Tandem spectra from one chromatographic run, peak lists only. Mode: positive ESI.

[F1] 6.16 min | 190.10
mzs = { 181.1373, 171.9763, 162.0133, 144.0046, 119.9104 };
intensities = { 4.4, 17.2, 45.3, 5.8, 100.0 };

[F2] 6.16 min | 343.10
mzs = { 343.1030, 326.1577, 325.0809, 324.2288, 307.0333, 306.2104, 299.1572, 298.0779, 297.0791, 296.2020, 283.1293, 282.2013, 280.2295 };
intensities = { 4.8, 27.0, 100.0, 19.8, 10.7, 5.2, 10.7, 13.0, 13.6, 4.8, 6.9, 6.2, 5.1 };

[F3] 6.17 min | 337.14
mzs = { 328.2344, 320.0843, 319.1364, 318.1396, 307.1967, 302.0708, 301.1476, 293.1516, 292.0162, 290.9949, 277.2257, 276.2052, 275.1625, 274.1657 };
intensities = { 6.3, 26.1, 100.0, 12.7, 6.1, 5.0, 10.4, 15.8, 6.5, 14.7, 6.6, 5.6, 4.7, 6.3 };

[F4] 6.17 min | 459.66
mzs = { 443.1052, 442.1037, 441.1472, 425.0468, 424.0002, 423.1060, 416.2304, 415.1215, 414.0629, 412.9575, 399.1790, 398.1386, 397.1451, 396.0977 };
intensities = { 21.1, 87.5, 100.0, 10.8, 16.3, 11.3, 13.8, 15.9, 10.9, 11.4, 5.1, 7.1, 10.0, 5.1 };

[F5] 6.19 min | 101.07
mzs = { 73.8887, 72.9985, 59.0315, 57.9930 };
intensities = { 41.0, 71.5, 100.0, 7.3 };

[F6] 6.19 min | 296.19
mzs = { 287.7070, 279.0194, 278.0845, 268.1021, 264.1669, 260.1691, 252.2697, 251.1363, 250.1849, 236.0956, 234.2139, 232.1298, 222.0227, 194.1368 };
intensities = { 4.2, 23.0, 100.0, 4.8, 8.3, 7.2, 12.5, 6.3, 14.3, 9.6, 7.0, 6.9, 6.4, 5.3 };

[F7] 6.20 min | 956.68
mzs = { 939.3741, 937.9750, 912.0053, 894.3010, 880.3235, 814.5452, 782.0986, 778.6539, 774.0504, 620.3068, 558.1268, 555.8588, 538.5264, 502.4688 };
intensities = { 41.0, 100.0, 30.7, 68.5, 30.2, 36.2, 29.7, 42.3, 36.7, 40.0, 31.9, 27.9, 29.3, 26.9 };

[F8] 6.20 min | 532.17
mzs = { 523.2353, 522.7045, 515.1218, 514.1921, 513.2495, 502.3161, 500.2340, 496.9354, 496.0462, 488.2400, 487.1316, 486.0972, 479.1728, 450.1510 };
intensities = { 4.3, 4.3, 40.6, 100.0, 24.0, 5.0, 4.3, 26.1, 20.3, 18.8, 8.3, 11.2, 9.7, 5.7 };

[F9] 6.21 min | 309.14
mzs = { 309.1373, 292.0715, 291.1194, 290.1940, 281.1670, 277.1175, 273.1071, 265.1166, 264.1224, 263.0935, 262.1381, 248.1376, 247.2501, 223.0205 };
intensities = { 18.2, 20.4, 100.0, 34.2, 6.2, 5.3, 9.8, 10.6, 7.3, 14.0, 6.0, 6.4, 7.5, 7.1 };

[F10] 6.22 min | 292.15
mzs = { 275.1190, 274.1478, 264.2562, 262.2035, 256.1162, 248.0589, 247.1404, 246.0630, 233.1004, 232.0799, 230.1538, 218.1750, 202.0153, 192.1696 };
intensities = { 21.9, 100.0, 8.6, 5.0, 7.8, 18.6, 4.4, 20.0, 4.4, 10.1, 4.5, 5.2, 4.7, 4.8 };

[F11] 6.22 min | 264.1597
mzs = { 254.7168, 247.1603, 246.0449, 236.0139, 232.0301, 228.0922, 222.1476, 220.1253, 218.1359, 205.0596, 204.0988, 190.0811, 178.0665, 176.0322 };
intensities = { 7.7, 12.5, 100.0, 8.5, 14.7, 6.2, 6.1, 12.6, 19.2, 6.8, 12.4, 7.3, 5.0, 11.2 };

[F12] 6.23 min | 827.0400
mzs = { 809.6291, 809.0851, 808.2350, 791.2183, 783.0544, 782.2943, 739.0964, 723.3130, 703.1545, 676.1610, 627.7393, 618.2625, 604.0750, 577.0682 };
intensities = { 12.5, 99.9, 100.0, 18.6, 38.7, 21.1, 12.4, 18.2, 12.4, 13.8, 20.0, 12.5, 10.9, 13.7 };

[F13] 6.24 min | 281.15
mzs = { 264.0778, 263.0807, 262.1927, 253.1259, 249.0360, 245.0825, 237.0755, 236.1113, 235.1399, 221.1694, 219.1013, 183.1115, 165.0780, 146.9405 };
intensities = { 13.8, 100.0, 13.6, 7.2, 4.1, 9.8, 10.1, 4.7, 9.2, 6.3, 6.7, 4.9, 12.7, 73.7 };

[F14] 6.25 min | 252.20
mzs = { 235.0552, 234.0729, 224.2112, 222.0732, 220.0494, 217.1368, 216.0473, 210.0591, 208.1306, 206.0354, 194.1309, 192.1025, 190.1240, 178.0920 };
intensities = { 21.3, 100.0, 8.7, 5.0, 7.0, 8.4, 6.4, 4.7, 8.1, 14.1, 7.2, 5.5, 6.1, 5.1 };

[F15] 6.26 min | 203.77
mzs = { 189.0137, 187.0777, 186.0531, 185.0266, 176.1158, 175.0760, 168.0239, 163.1355, 162.0076, 161.0722, 160.0552, 159.0784, 157.9675, 125.9949 };
intensities = { 15.7, 11.2, 100.0, 45.6, 37.5, 23.6, 12.8, 10.8, 15.7, 19.6, 11.9, 6.8, 9.6, 20.1 };

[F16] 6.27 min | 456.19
mzs = { 439.0527, 438.0262, 437.2049, 421.0311, 420.1416, 412.1952, 411.1148, 410.1882, 409.0742, 401.9936, 395.9150, 394.1416, 377.3287, 374.2327 };
intensities = { 40.8, 100.0, 19.8, 11.8, 17.4, 12.9, 9.3, 10.1, 4.8, 4.9, 8.4, 7.4, 5.0, 5.3 };

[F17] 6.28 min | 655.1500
mzs = { 638.1012, 637.1477, 636.6442, 636.1016, 623.0266, 620.0527, 619.0657, 618.0978, 611.3051, 610.2258, 600.9186, 593.1027, 547.2353, 335.2606 };
intensities = { 33.6, 100.0, 31.9, 24.9, 12.5, 11.9, 21.6, 13.4, 31.4, 16.4, 8.0, 14.0, 7.5, 8.6 };

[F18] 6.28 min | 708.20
mzs = { 691.1014, 690.1478, 689.2245, 676.9156, 672.9531, 672.1237, 671.5774, 664.2356, 646.1876, 644.0849, 628.1091, 609.5134, 544.1861, 484.3206 };
intensities = { 24.4, 100.0, 35.2, 17.2, 10.8, 14.1, 18.0, 15.5, 12.8, 7.5, 10.9, 8.6, 8.7, 7.0 };

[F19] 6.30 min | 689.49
mzs = { 672.0709, 671.1370, 667.3937, 665.6775, 657.0585, 653.9652, 653.1251, 645.3206, 636.0632, 628.0013, 361.0841 };
intensities = { 32.3, 100.0, 4.5, 5.0, 12.7, 8.2, 11.4, 17.5, 5.9, 5.1, 4.5 };

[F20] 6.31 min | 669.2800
mzs = { 659.6216, 652.0909, 651.2034, 650.4272, 634.0756, 633.0616, 626.2657, 625.2689, 624.5581, 608.1302, 588.8715, 492.8544, 440.9732, 348.0502 };
intensities = { 5.5, 33.3, 100.0, 16.1, 13.4, 10.8, 4.7, 18.1, 6.1, 4.6, 5.0, 6.8, 5.0, 4.4 };

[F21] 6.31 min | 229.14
mzs = { 220.1921, 212.0135, 210.9416, 201.0624, 198.1277, 193.0745, 185.9707, 185.0190, 184.1228, 170.0153, 159.0589, 147.0145, 141.0833, 128.8828 };
intensities = { 16.2, 12.8, 100.0, 10.2, 22.7, 12.6, 7.1, 7.1, 23.3, 10.1, 5.9, 14.4, 8.4, 10.2 };

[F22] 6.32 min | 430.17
mzs = { 413.0616, 412.0807, 411.1902, 402.2965, 394.9689, 394.2214, 386.1808, 385.1716, 384.1930, 377.0086, 368.1602, 348.0765 };
intensities = { 42.1, 100.0, 13.1, 4.1, 21.4, 14.4, 18.1, 8.7, 10.3, 6.0, 4.3, 4.2 };

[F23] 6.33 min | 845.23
mzs = { 829.3477, 827.2371, 826.7186, 826.1196, 813.1172, 806.2544, 801.2455, 797.8915, 747.1386, 727.8019, 693.4283, 511.0185, 452.9910, 373.9700 };
intensities = { 18.0, 100.0, 65.4, 17.3, 19.0, 11.8, 46.2, 21.3, 14.5, 18.4, 19.4, 15.9, 12.0, 10.9 };

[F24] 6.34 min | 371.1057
mzs = { 354.0534, 353.0771, 352.2324, 335.2039, 328.0948, 327.1477, 326.0092, 325.1074, 324.2843, 312.3609, 311.1498, 310.1573, 309.3789, 308.1778 };
intensities = { 25.3, 100.0, 47.7, 9.3, 5.3, 12.7, 13.3, 15.1, 5.9, 4.2, 5.9, 6.2, 4.3, 5.2 };

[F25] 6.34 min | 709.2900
mzs = { 700.6385, 692.2084, 691.6997, 691.1398, 677.1432, 673.0284, 665.7234, 664.8756, 658.2114, 648.0012, 647.2756, 633.5864, 630.2893, 506.1956 };
intensities = { 11.1, 22.5, 22.6, 100.0, 10.7, 8.7, 11.1, 9.6, 7.0, 11.1, 6.9, 6.4, 5.8, 8.3 };

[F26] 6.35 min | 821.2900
mzs = { 812.4443, 804.5704, 803.2769, 802.6975, 790.3511, 785.9981, 785.2104, 784.6156, 777.3155, 759.3210, 736.0663, 668.3043, 601.2698, 311.0989 };
intensities = { 12.5, 17.7, 100.0, 25.6, 17.9, 16.8, 29.6, 13.1, 20.4, 18.0, 15.9, 12.6, 11.6, 9.7 };

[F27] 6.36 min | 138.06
mzs = { 122.9743, 120.9213, 119.9645, 110.8897, 109.8566, 109.1251, 96.8814, 95.9616, 83.9235, 82.8806, 81.9606, 80.9459 };
intensities = { 11.1, 98.2, 100.0, 77.2, 56.2, 5.0, 33.0, 69.4, 8.6, 9.9, 19.9, 14.9 };

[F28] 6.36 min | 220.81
mzs = { 204.0498, 203.0514, 202.0022, 192.9751, 192.0221, 189.0396, 179.0085, 178.0750, 177.0846, 176.1361, 175.0771, 174.0000, 164.8486, 161.0797 };
intensities = { 12.1, 85.1, 100.0, 14.3, 11.1, 15.2, 9.1, 9.8, 16.1, 14.3, 16.8, 10.9, 8.6, 9.2 };

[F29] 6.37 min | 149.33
mzs = { 142.1140, 140.1769, 132.0338, 130.9731, 128.0997, 127.0115, 121.9470, 117.0362, 107.9214, 105.9646, 103.0475, 92.9229, 87.0849, 80.9758 };
intensities = { 7.7, 100.0, 39.6, 67.1, 13.3, 22.0, 24.8, 8.3, 36.5, 11.2, 16.4, 34.9, 15.4, 12.9 };

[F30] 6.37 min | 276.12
mzs = { 259.0801, 258.1003, 257.0681, 248.1392, 246.1515, 234.1388, 232.0629, 230.1667, 218.1803, 217.0723, 216.1119, 214.1113, 202.1540, 188.0623 };
intensities = { 14.4, 100.0, 7.0, 9.5, 6.7, 6.5, 14.6, 22.1, 8.3, 5.6, 8.8, 7.1, 6.0, 6.1 };

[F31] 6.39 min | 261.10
mzs = { 252.2150, 244.1445, 243.1027, 242.1210, 233.1242, 219.0047, 218.0149, 216.9754, 216.0636, 215.0443, 214.0813, 205.0868, 201.1566, 132.0221 };
intensities = { 6.8, 23.8, 100.0, 45.4, 18.5, 87.4, 9.9, 20.1, 13.0, 22.4, 12.1, 6.7, 14.0, 11.9 };

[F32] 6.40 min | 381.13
mzs = { 364.1361, 363.0860, 362.2071, 350.9883, 345.1627, 337.1940, 336.2274, 335.1562, 321.1378, 319.0678 };
intensities = { 15.5, 100.0, 6.5, 8.8, 13.1, 13.2, 5.1, 15.5, 5.2, 8.4 };

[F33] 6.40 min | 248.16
mzs = { 233.1063, 230.9317, 230.0725, 220.0868, 218.0926, 212.0765, 206.0144, 204.0293, 203.0617, 202.0366, 189.0796, 187.9982, 176.1517, 162.1984 };
intensities = { 7.4, 19.1, 100.0, 13.8, 6.3, 7.0, 48.6, 13.7, 10.4, 18.5, 5.5, 8.3, 4.9, 5.6 };

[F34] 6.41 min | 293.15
mzs = { 276.0820, 275.1268, 274.2017, 265.0298, 263.1015, 261.1763, 257.0536, 249.1446, 248.0519, 247.1008, 245.1452, 234.1310, 231.0610 };
intensities = { 12.1, 100.0, 21.9, 5.0, 9.2, 4.4, 6.3, 10.2, 8.6, 11.7, 5.4, 5.6, 8.8 };

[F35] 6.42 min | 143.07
mzs = { 126.0014, 124.9358, 115.0537, 111.0142, 101.9395, 101.0930, 100.0077, 98.9820, 96.8561, 87.0103, 86.0038, 82.8945, 74.9346, 71.0064 };
intensities = { 6.2, 100.0, 12.6, 28.1, 13.3, 9.6, 5.6, 6.4, 23.0, 4.9, 5.0, 9.8, 6.0, 8.3 };

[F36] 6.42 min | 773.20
mzs = { 756.4166, 755.1910, 754.4279, 743.2023, 737.0595, 736.4268, 729.3574, 727.2256, 726.0161, 698.8587, 671.6325, 623.9698, 607.3898, 559.0237 };
intensities = { 8.8, 100.0, 24.7, 25.2, 31.7, 8.0, 11.3, 7.9, 11.5, 10.6, 8.4, 10.3, 9.3, 8.8 };

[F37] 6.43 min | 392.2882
mzs = { 375.1061, 374.0957, 364.0588, 362.1580, 360.0681, 357.0574, 356.1258, 349.1913, 348.1588, 347.1538, 346.2732, 332.1288, 330.2733 };
intensities = { 34.8, 100.0, 4.8, 4.5, 4.8, 7.6, 11.2, 6.0, 24.8, 9.8, 10.3, 7.9, 5.2 };

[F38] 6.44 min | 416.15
mzs = { 399.0973, 398.0360, 397.1052, 381.0571, 380.1570, 372.0981, 371.1428, 370.2196, 354.0699, 353.0659, 336.1313 };
intensities = { 36.1, 100.0, 7.1, 12.1, 15.0, 17.1, 4.9, 8.0, 8.0, 4.4, 4.8 };

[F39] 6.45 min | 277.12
mzs = { 260.0673, 259.1342, 258.2270, 249.1012, 247.1930, 235.1890, 233.0663, 232.1064, 231.0086, 218.1908, 217.0012, 215.1154 };
intensities = { 8.9, 100.0, 4.6, 4.2, 6.1, 4.4, 14.2, 6.8, 9.7, 4.3, 4.5, 23.7 };

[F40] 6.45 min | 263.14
mzs = { 245.9960, 245.0908, 244.0999, 235.0758, 233.0638, 219.1019, 217.0856, 213.0758 };
intensities = { 7.3, 100.0, 67.2, 4.8, 7.4, 6.9, 5.6, 4.0 };

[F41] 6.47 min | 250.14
mzs = { 232.9802, 232.0250, 231.0537, 215.1157, 206.1294, 204.0778 };
intensities = { 7.4, 100.0, 8.4, 33.2, 6.0, 7.8 };

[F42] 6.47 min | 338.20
mzs = { 321.0539, 320.0974, 308.2534, 306.1197, 302.9694, 302.1047, 294.1693, 293.0752, 292.1571, 278.1496, 277.0788, 276.1282, 274.0443 };
intensities = { 22.9, 100.0, 4.6, 4.8, 5.0, 8.8, 13.4, 7.0, 16.8, 10.0, 4.2, 7.3, 4.2 };

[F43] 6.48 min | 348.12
mzs = { 331.0453, 330.1758, 329.1463, 320.1847, 312.8732, 312.0923, 306.0752, 304.1206, 303.1206, 302.1504, 288.2292, 286.1620, 276.1509, 227.1207 };
intensities = { 31.1, 100.0, 16.6, 5.3, 8.1, 15.9, 5.6, 28.7, 8.5, 14.6, 6.7, 10.4, 4.6, 5.9 };

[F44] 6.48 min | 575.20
mzs = { 565.5441, 558.1498, 557.1088, 556.2247, 544.3128, 540.1732, 539.1353, 532.1886, 531.2529, 530.2549, 529.1241, 513.3808, 512.1869, 467.1808 };
intensities = { 7.5, 36.8, 100.0, 31.0, 5.1, 5.4, 12.4, 6.2, 13.5, 7.8, 5.4, 11.3, 4.0, 4.8 };

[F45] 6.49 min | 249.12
mzs = { 231.0417 };
intensities = { 100.0 };

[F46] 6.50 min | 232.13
mzs = { 214.0749, 204.0262, 201.0328 };
intensities = { 17.7, 5.5, 100.0 };

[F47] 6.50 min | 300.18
mzs = { 283.0558, 282.0916, 281.0767, 272.0060, 264.9261, 264.1849, 256.1100, 255.0798, 254.1860, 240.0713, 238.1408, 236.1710, 226.1449 };
intensities = { 26.4, 100.0, 8.9, 10.4, 5.6, 9.3, 37.9, 7.8, 15.4, 57.9, 11.1, 6.5, 4.0 };

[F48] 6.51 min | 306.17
mzs = { 289.0740, 288.1556, 287.2545, 278.0695, 274.1747, 270.1764, 262.0341, 261.1028, 260.0939, 248.1653, 247.1151, 246.0916, 244.1596, 242.1867 };
intensities = { 34.1, 100.0, 7.2, 7.1, 5.7, 8.0, 13.6, 8.7, 26.3, 4.8, 4.9, 9.3, 8.0, 6.2 };

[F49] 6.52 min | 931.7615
mzs = { 913.3116, 912.7556, 904.2448, 894.9560, 887.0793, 873.2437, 869.3785, 862.6127, 845.3658, 841.6058, 824.9115, 815.6617, 804.1814, 799.3450 };
intensities = { 100.0, 27.3, 14.1, 24.4, 18.8, 15.5, 16.1, 30.1, 18.3, 13.3, 14.0, 18.2, 11.4, 21.3 };

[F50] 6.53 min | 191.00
mzs = { 182.0352, 174.0425, 172.9692, 172.1392, 162.9958, 162.1260, 161.1633, 149.8620, 149.0405, 147.0312, 146.0397, 145.1601, 134.0929, 120.9767 };
intensities = { 10.4, 9.0, 100.0, 11.8, 23.7, 19.9, 8.6, 54.7, 22.1, 9.5, 8.3, 13.8, 10.5, 6.7 };

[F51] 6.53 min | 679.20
mzs = { 670.4562, 669.4274, 662.2194, 661.0956, 660.2460, 643.1423, 636.1150, 635.2481, 634.5597, 625.4668, 617.2615, 616.1574, 598.3499, 597.0488 };
intensities = { 5.6, 10.4, 21.2, 100.0, 40.7, 14.5, 5.4, 12.8, 17.9, 9.6, 8.4, 9.0, 7.9, 5.7 };

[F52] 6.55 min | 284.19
mzs = { 274.8023, 266.9521, 266.0945, 256.1404, 249.0431, 248.1352, 240.1138, 239.1140, 238.1011, 224.0658, 210.2262, 169.9661, 158.0320, 139.9617 };
intensities = { 14.7, 17.6, 100.0, 6.1, 7.0, 12.0, 17.6, 6.5, 15.4, 13.9, 7.1, 20.1, 96.0, 10.6 };

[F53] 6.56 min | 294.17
mzs = { 277.0921, 276.1909, 275.1724, 258.1974, 250.0587, 249.1164, 248.1086, 234.2086, 232.1045, 220.1612, 194.2116, 178.1097 };
intensities = { 17.1, 100.0, 16.3, 6.1, 13.3, 5.7, 14.1, 11.0, 6.6, 4.7, 5.7, 6.2 };

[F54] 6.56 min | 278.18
mzs = { 260.9604, 260.0917, 250.0793, 248.1087, 246.1589, 242.1425, 234.1189, 233.2311, 232.1198, 220.1266, 218.0146, 215.9118, 205.0601, 204.1668 };
intensities = { 21.8, 100.0, 10.0, 7.1, 7.1, 5.5, 19.1, 4.6, 19.5, 4.1, 9.5, 4.9, 4.2, 4.2 };

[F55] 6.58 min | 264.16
mzs = { 247.0415, 246.0730, 232.0294, 228.0261, 220.2027, 218.0682, 215.1047, 204.0964, 201.0333 };
intensities = { 4.8, 100.0, 17.4, 4.4, 6.1, 8.0, 28.0, 5.5, 6.5 };

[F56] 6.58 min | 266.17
mzs = { 249.0965, 248.0883, 238.1953, 234.0886, 230.1276, 222.0540, 220.2198, 206.0716, 178.1604 };
intensities = { 8.9, 100.0, 11.6, 4.2, 5.6, 7.2, 10.4, 14.5, 4.1 };

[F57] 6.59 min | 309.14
mzs = { 292.1566, 291.1678, 290.1762, 281.1507, 279.0733, 277.0428, 273.1911, 265.0685, 264.1262, 263.0888, 262.2441, 249.0251, 248.2302, 247.0889 };
intensities = { 18.8, 100.0, 39.3, 6.9, 8.5, 5.0, 8.9, 14.1, 10.1, 13.2, 10.7, 5.8, 7.4, 8.2 };

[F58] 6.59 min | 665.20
mzs = { 656.6362, 655.6865, 648.2503, 647.0676, 646.2252, 641.8439, 635.3661, 630.1520, 629.1578, 628.2504, 622.3831, 621.1498, 619.2032, 585.2773 };
intensities = { 9.1, 5.9, 22.5, 100.0, 13.6, 6.3, 7.5, 10.5, 17.0, 5.4, 4.6, 19.7, 6.9, 4.6 };

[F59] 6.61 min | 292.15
mzs = { 275.0837, 274.0431, 273.1234, 264.1986, 262.0580, 256.1519, 248.0954, 247.0330, 246.1123, 232.0669, 230.0653, 218.1648, 206.0478, 204.1257 };
intensities = { 21.7, 100.0, 7.0, 7.7, 6.5, 8.7, 10.4, 5.9, 19.4, 9.5, 8.8, 5.1, 7.3, 8.3 };

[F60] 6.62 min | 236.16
mzs = { 227.2821, 219.0270, 218.0454, 208.1140, 205.9854, 194.0642, 192.1204, 190.0563, 180.1372, 178.0460, 175.9633, 100.0405 };
intensities = { 4.3, 12.1, 100.0, 9.2, 4.7, 21.2, 13.9, 16.3, 6.0, 7.0, 19.8, 4.2 };

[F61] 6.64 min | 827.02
mzs = { 809.4166, 808.7042, 808.1603, 796.1727, 789.9158, 783.3281, 777.7012, 737.8908, 708.9428, 681.2111, 651.2728, 619.8697, 578.3207, 398.8716 };
intensities = { 51.5, 23.5, 100.0, 9.1, 9.7, 16.2, 10.6, 21.2, 16.2, 9.1, 11.9, 9.5, 10.7, 14.9 };

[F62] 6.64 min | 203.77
mzs = { 189.1527, 187.1386, 185.9456, 185.0134, 176.0537, 175.0569, 168.0386, 167.0238, 162.0999, 161.0226, 159.9893, 158.0545, 125.9956, 120.0484 };
intensities = { 11.0, 21.4, 100.0, 69.0, 40.6, 34.5, 9.8, 8.3, 17.0, 13.4, 15.4, 18.7, 22.8, 12.8 };

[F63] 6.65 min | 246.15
mzs = { 236.7285, 231.2359, 229.1491, 228.0931, 218.0737, 210.1302, 204.0196, 202.0996, 201.0074, 200.0241, 190.0586, 186.9939, 186.0578, 172.0831 };
intensities = { 10.8, 11.9, 27.0, 100.0, 17.0, 7.8, 10.4, 24.5, 10.6, 28.3, 6.0, 56.3, 11.4, 6.8 };

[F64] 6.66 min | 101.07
mzs = { 82.9723, 73.9202, 72.9366, 71.9117, 58.0288, 54.9486 };
intensities = { 100.0, 58.7, 21.3, 13.3, 21.5, 6.3 };

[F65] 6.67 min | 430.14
mzs = { 413.0388, 412.0957, 411.1813, 395.0116, 394.0703, 386.2818, 385.1881, 384.1755, 383.2454, 377.1333, 368.1740, 367.1999 };
intensities = { 27.0, 100.0, 23.4, 13.1, 11.9, 12.5, 5.2, 7.4, 4.3, 4.0, 7.4, 4.1 };

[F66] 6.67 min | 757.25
mzs = { 740.2115, 739.1503, 738.2615, 721.0903, 716.7046, 712.5594, 710.9226, 685.1902, 677.0828, 641.1895, 628.9734, 562.2858, 543.8805, 472.1652 };
intensities = { 11.8, 100.0, 8.1, 27.0, 4.9, 10.5, 15.1, 7.6, 6.2, 10.6, 8.0, 5.0, 5.2, 4.9 };

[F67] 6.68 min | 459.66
mzs = { 450.5265, 442.9641, 442.1746, 441.0533, 425.0419, 424.1034, 422.9569, 416.2128, 415.2615, 414.2045, 413.0892, 400.1397, 398.1082, 397.1154 };
intensities = { 7.8, 10.2, 77.3, 100.0, 11.8, 17.4, 21.5, 16.3, 22.7, 10.4, 9.4, 8.3, 7.4, 9.3 };

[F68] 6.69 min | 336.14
mzs = { 319.1258, 318.1811, 317.0942, 308.1160, 304.0865, 300.1620, 292.0882, 290.0773, 282.1909, 276.1797, 274.1565, 272.1807, 204.0341, 120.9920 };
intensities = { 15.5, 100.0, 6.8, 5.0, 9.0, 14.6, 9.9, 15.1, 5.3, 7.1, 8.4, 5.4, 11.9, 7.7 };

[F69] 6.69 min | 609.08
mzs = { 599.8163, 592.1542, 591.1441, 590.2343, 577.2872, 574.2241, 573.0927, 566.3050, 565.2625, 564.1223, 563.1317, 561.4528, 547.2208, 503.0657 };
intensities = { 9.8, 14.1, 100.0, 47.2, 9.0, 8.2, 17.0, 6.2, 19.8, 15.7, 7.4, 5.3, 8.5, 6.6 };

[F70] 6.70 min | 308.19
mzs = { 291.0969, 290.1441, 289.2035, 278.0784, 273.0452, 272.1014, 264.1406, 263.1129, 262.1470, 248.2014, 246.1540, 245.1179, 244.1379, 175.0653 };
intensities = { 38.5, 100.0, 23.7, 8.6, 9.7, 11.1, 13.2, 11.1, 16.1, 18.1, 10.7, 28.1, 6.6, 10.2 };

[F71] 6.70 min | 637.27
mzs = { 627.9459, 620.2598, 619.2628, 618.7188, 607.2903, 602.0915, 600.9983, 593.3980, 575.1519, 547.3141, 539.3334 };
intensities = { 5.6, 17.7, 100.0, 23.3, 4.4, 11.2, 14.0, 17.5, 6.6, 5.7, 4.1 };

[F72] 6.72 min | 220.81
mzs = { 205.1968, 204.0677, 203.0943, 202.0968, 192.9888, 192.1228, 179.1363, 178.0046, 177.0202, 176.0309, 175.0334, 174.0293, 164.1261, 162.0526 };
intensities = { 6.8, 16.3, 100.0, 57.0, 12.8, 8.5, 9.9, 13.7, 11.1, 11.3, 7.2, 8.1, 9.6, 8.4 };

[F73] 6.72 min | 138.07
mzs = { 120.9400, 120.0106, 110.9346, 109.9664, 95.9472, 94.9184, 93.9864, 93.0709, 91.0812, 83.0113, 82.0035, 71.9116, 67.0492 };
intensities = { 35.9, 100.0, 40.6, 59.5, 70.3, 9.2, 4.4, 5.6, 5.7, 18.9, 7.8, 7.6, 4.6 };

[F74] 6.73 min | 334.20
mzs = { 325.0875, 317.1033, 316.1862, 306.1689, 299.0230, 298.1784, 290.1513, 289.1120, 288.0663, 276.2104, 274.2003, 272.1441, 262.1862, 260.1640 };
intensities = { 9.3, 31.1, 100.0, 6.5, 8.6, 11.5, 21.0, 5.7, 13.4, 4.9, 7.5, 11.7, 5.1, 5.7 };

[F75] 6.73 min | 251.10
mzs = { 234.0551, 233.0531, 232.0700, 223.1273, 208.1826, 207.1357, 205.0441, 142.0274 };
intensities = { 6.2, 100.0, 18.3, 5.1, 5.8, 6.8, 5.6, 4.5 };

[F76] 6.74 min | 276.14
mzs = { 266.8806, 259.0507, 258.1104, 248.0918, 246.1453, 240.1432, 234.1718, 232.0426, 231.1650, 230.0805, 217.0921, 216.0933, 214.0626, 188.1832 };
intensities = { 4.3, 21.2, 100.0, 8.9, 4.9, 4.8, 4.4, 14.9, 5.1, 16.9, 4.8, 12.3, 6.1, 5.5 };

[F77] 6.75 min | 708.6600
mzs = { 699.4208, 691.2051, 690.2203, 673.0870, 672.0837, 665.1699, 664.2913, 663.3604, 654.7648, 647.2332, 646.2628, 643.7465, 636.1861, 463.7847 };
intensities = { 12.3, 41.1, 100.0, 14.0, 8.0, 7.5, 15.4, 7.6, 10.4, 7.2, 8.3, 7.1, 6.9, 6.5 };

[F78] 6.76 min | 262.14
mzs = { 245.0576, 244.0787, 243.0816, 234.1206, 233.2162, 220.1201, 218.1315, 216.1440 };
intensities = { 12.5, 100.0, 9.5, 5.1, 6.6, 8.8, 10.0, 9.5 };

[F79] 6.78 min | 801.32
mzs = { 792.2243, 783.9953, 783.0023, 774.3168, 765.9979, 765.2024, 757.4133, 739.2041, 733.5588, 725.3386, 719.3607, 691.1625, 623.1711, 576.2742 };
intensities = { 7.2, 37.3, 100.0, 9.2, 10.1, 16.8, 14.2, 8.7, 6.9, 8.2, 15.1, 6.8, 10.2, 6.7 };

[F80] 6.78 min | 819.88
mzs = { 802.0982, 801.1373, 789.5674, 784.2883, 783.5123, 782.9867, 776.2706, 775.1980, 739.2240, 679.2090, 666.9390, 515.1130, 492.7830, 292.8768 };
intensities = { 59.4, 100.0, 23.4, 15.0, 14.4, 17.2, 17.0, 25.5, 14.9, 14.3, 13.5, 11.9, 11.4, 10.2 };

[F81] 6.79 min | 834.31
mzs = { 819.0663, 817.1385, 816.2264, 815.6602, 798.0255, 790.2467, 789.5300, 788.5778, 688.3588, 670.3867, 667.8487, 628.6727, 481.1222, 375.8908 };
intensities = { 14.8, 8.7, 100.0, 56.6, 31.7, 46.2, 10.6, 8.8, 12.2, 13.7, 10.3, 8.7, 10.1, 9.2 };

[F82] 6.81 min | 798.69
mzs = { 789.5063, 781.1559, 780.0741, 763.1435, 762.2636, 755.1635, 754.1489, 736.3389, 723.9314, 711.2177, 709.4055, 701.3557, 667.2989, 506.2431 };
intensities = { 17.3, 32.9, 100.0, 23.3, 14.2, 9.6, 16.1, 18.0, 8.7, 8.7, 10.8, 10.1, 9.1, 6.7 };

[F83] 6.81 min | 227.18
mzs = { 218.1512, 210.0849, 209.0824, 199.0198, 194.9905, 190.9785, 185.0449, 183.0401, 181.9762, 181.0169, 167.8499, 167.0240, 165.9486, 124.0759 };
intensities = { 5.8, 15.1, 100.0, 13.0, 5.1, 11.9, 5.2, 4.9, 7.9, 11.8, 5.5, 9.8, 7.2, 6.4 };

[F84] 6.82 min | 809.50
mzs = { 792.5909, 792.0892, 791.1997, 788.5715, 774.0573, 773.2944, 765.1821, 759.2250, 747.2301, 746.4199, 698.6974, 667.5897, 547.4622, 453.1318 };
intensities = { 10.0, 23.6, 100.0, 10.8, 14.6, 21.8, 29.7, 10.4, 13.9, 9.7, 9.9, 12.5, 22.8, 10.0 };

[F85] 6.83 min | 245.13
mzs = { 230.1015, 228.1508, 227.0554, 226.1252, 216.9826, 213.1557, 200.9720, 199.1619, 185.0236, 184.1143, 182.0361, 157.9711, 144.9850, 118.0539 };
intensities = { 9.1, 23.1, 90.0, 8.1, 14.3, 8.4, 21.9, 31.7, 8.6, 12.9, 6.8, 100.0, 23.5, 7.1 };

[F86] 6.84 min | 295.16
mzs = { 285.7397, 278.0501, 277.0545, 276.1975, 267.1581, 265.1775, 259.0831, 251.1152, 249.9854, 249.0468, 247.0784, 233.0849, 192.0699, 189.0848 };
intensities = { 5.3, 11.5, 100.0, 15.2, 4.9, 12.2, 14.7, 11.5, 7.3, 16.7, 14.1, 5.8, 7.3, 5.5 };

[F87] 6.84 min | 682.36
mzs = { 665.0677, 664.1158, 646.9911, 646.2748, 638.3415, 637.7861, 636.2597, 628.2835, 621.1164, 602.2706, 600.8013, 577.1407, 565.1870, 441.4148 };
intensities = { 38.4, 100.0, 17.3, 23.7, 31.3, 6.9, 10.4, 9.1, 7.6, 7.5, 9.1, 7.5, 8.6, 8.0 };

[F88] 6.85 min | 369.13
mzs = { 352.0608, 351.0942, 350.1725, 337.1036, 333.9429, 333.0950, 332.1719, 325.1894, 324.1116, 323.0381, 309.1540, 308.1684, 307.1415, 305.1130 };
intensities = { 22.7, 100.0, 38.2, 6.4, 4.3, 7.8, 5.8, 13.1, 9.8, 10.4, 8.0, 4.4, 4.5, 4.8 };

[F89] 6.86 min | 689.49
mzs = { 680.3141, 679.6881, 672.1359, 671.1848, 654.3200, 653.6798, 653.1140, 648.1891, 646.3420, 645.1801, 626.9982, 610.0330, 609.1459, 599.2966 };
intensities = { 13.1, 7.8, 72.3, 100.0, 8.6, 6.5, 15.5, 6.7, 8.0, 25.8, 10.5, 8.7, 7.9, 6.3 };

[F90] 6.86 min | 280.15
mzs = { 263.0087, 261.9964, 261.1964, 244.0538, 236.1326, 234.1455, 221.0130, 220.0718, 215.0392, 202.0953, 201.0629 };
intensities = { 5.3, 100.0, 5.9, 13.7, 6.7, 9.7, 12.3, 4.0, 56.2, 5.9, 6.3 };

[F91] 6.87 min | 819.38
mzs = { 802.2082, 801.1415, 786.9089, 784.0409, 783.0570, 774.9238, 773.8731, 767.5709, 765.2571, 739.0453, 700.0593, 643.0126, 515.4235, 413.0285 };
intensities = { 12.9, 100.0, 13.1, 7.8, 34.7, 17.9, 17.3, 9.2, 11.4, 10.6, 9.1, 10.3, 11.5, 7.9 };

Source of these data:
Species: Spheciospongia vesparium
Instrument: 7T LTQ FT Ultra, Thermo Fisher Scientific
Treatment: inhalant reef water
Material: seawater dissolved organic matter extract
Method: reverse phase LC, positive ESI, FT-ICR
Setting: near-shore hard bottom reef
Project: MetaboLights MTBLS281 - GNPS Sponge exhalent seawater contains a unique chemical profile of dissolved organic matter
Keywords: Coral reef sea water
Repository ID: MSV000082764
